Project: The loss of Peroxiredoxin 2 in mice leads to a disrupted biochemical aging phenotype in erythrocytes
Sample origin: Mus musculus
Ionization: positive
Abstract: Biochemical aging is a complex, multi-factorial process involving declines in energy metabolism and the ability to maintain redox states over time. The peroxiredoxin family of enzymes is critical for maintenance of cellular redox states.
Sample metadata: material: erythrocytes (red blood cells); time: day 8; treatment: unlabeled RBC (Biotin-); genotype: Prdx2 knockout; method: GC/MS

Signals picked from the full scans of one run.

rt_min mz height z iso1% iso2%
6.92 240.2 4.3e5 - - -
6.92 241.1 3.0e6 1 23 9
6.92 256.2 7.2e5 1 30 14
6.92 255.2 4.1e5 - - -
7.10 112.2 1.0e6 1 12 -
7.10 96.1 4.4e5 1 13 15
7.11 73.0 2.1e6 1 10 17
7.11 218.2 1.1e6 - - -
7.11 219.2 8.1e5 - - -
7.11 147.1 6.1e5 - - -
7.11 117.1 5.4e5 - - -
7.25 73.0 2.4e6 1 10 15
7.25 282.2 1.4e6 1 17 5
7.25 213.2 5.9e5 1 21 9
7.25 267.3 5.7e5 1 16 6
7.25 56.1 5.0e5 - - -
7.25 97.1 4.5e5 - - -
7.25 125.0 6.4e5 1 12 8
7.25 147.1 5.9e5 - - -
7.25 77.0 4.2e5 - - -
7.41 125.6 5.3e5 - - -
7.42 126.1 1.8e6 1 10 -
7.81 147.1 1.6e6 1 19 13
7.81 151.2 5.2e5 1 17 -
7.84 91.1 4.0e6 - - -
7.84 92.1 3.3e6 1 9 2
7.84 281.1 1.6e6 - - -
7.84 190.2 9.5e5 1 23 6
7.84 282.1 5.5e5 1 25 20
7.84 57.1 5.2e5 - - -
7.84 105.1 4.2e5 1 13 5
7.84 73.0 3.3e6 1 7 8
7.88 73.0 3.6e6 1 8 21
7.88 147.1 1.6e6 1 18 9
7.88 72.1 4.8e5 - - -
7.88 233.1 4.2e5 1 20 10
8.08 195.4 4.9e5 - - -
8.08 270.1 4.2e5 1 18 5
8.08 196.1 8.5e6 1 16 6
8.08 73.0 3.6e6 1 11 -
8.08 147.1 9.0e5 1 13 9
8.08 77.1 5.2e5 1 8 -
8.13 73.0 7.9e6 1 12 11
8.13 232.1 6.9e6 1 20 8
8.13 147.1 1.6e6 - - -
8.13 218.2 1.5e6 1 19 10
8.13 100.1 1.3e6 1 9 6
8.13 202.1 6.9e5 1 23 30
8.13 188.1 6.2e5 - - -
8.13 231.1 5.9e5 - - -
8.15 156.1 7.7e6 1 13 4
8.15 73.0 5.1e6 - - -
8.15 230.1 7.0e5 1 22 -
8.15 258.2 5.2e5 1 28 27
8.16 72.1 7.7e5 - - -
8.16 155.1 5.3e5 - - -
8.39 73.1 7.2e5 - - -
8.77 73.0 9.8e5 - - -
8.80 142.2 9.5e5 1 16 16
8.80 70.1 5.3e5 - - -
8.83 72.2 4.1e5 - - -
8.83 73.0 4.7e6 1 10 17
8.83 246.2 4.6e6 1 25 11
8.83 128.1 1.4e6 - - -
8.83 147.1 1.4e6 - - -
8.83 156.1 5.8e5 - - -
8.83 230.2 5.3e5 1 19 15
9.09 451.1 7.1e5 1 36 -
9.09 73.1 6.4e5 - - -
9.30 92.1 3.0e6 1 8 2
9.30 91.1 2.6e6 - - -
9.30 218.3 6.9e5 1 18 -
9.35 277.2 3.5e6 1 23 7
9.35 292.3 1.6e6 1 22 -
9.35 221.2 5.9e5 1 19 7
9.36 73.0 4.4e6 1 9 14
9.36 57.2 6.1e5 - - -
9.57 73.0 2.5e6 1 9 15
9.57 227.2 1.3e6 1 26 15
9.57 147.1 1.2e6 1 14 8
9.57 203.2 8.5e5 1 24 14
9.72 73.0 7.7e6 1 12 -
9.72 117.0 5.3e6 1 10 4
9.72 75.0 4.9e6 1 7 6
9.72 271.3 4.8e6 1 20 7
9.72 129.1 2.5e6 1 12 -
9.72 132.1 1.5e6 1 12 6
9.72 55.1 1.3e6 - - -
9.72 145.1 1.2e6 1 18 -
9.72 131.1 9.0e5 - - -
9.72 116.0 6.9e5 - - -
9.72 69.1 5.5e5 - - -
9.72 71.9 4.7e5 - - -
9.72 57.1 4.3e5 - - -
9.72 270.4 4.3e5 - - -
9.75 299.1 1.7e6 1 22 14
9.75 357.1 1.0e6 1 32 18
9.75 147.2 6.3e5 1 19 -
9.84 253.1 6.8e5 1 25 17
9.85 73.0 1.6e6 - - -
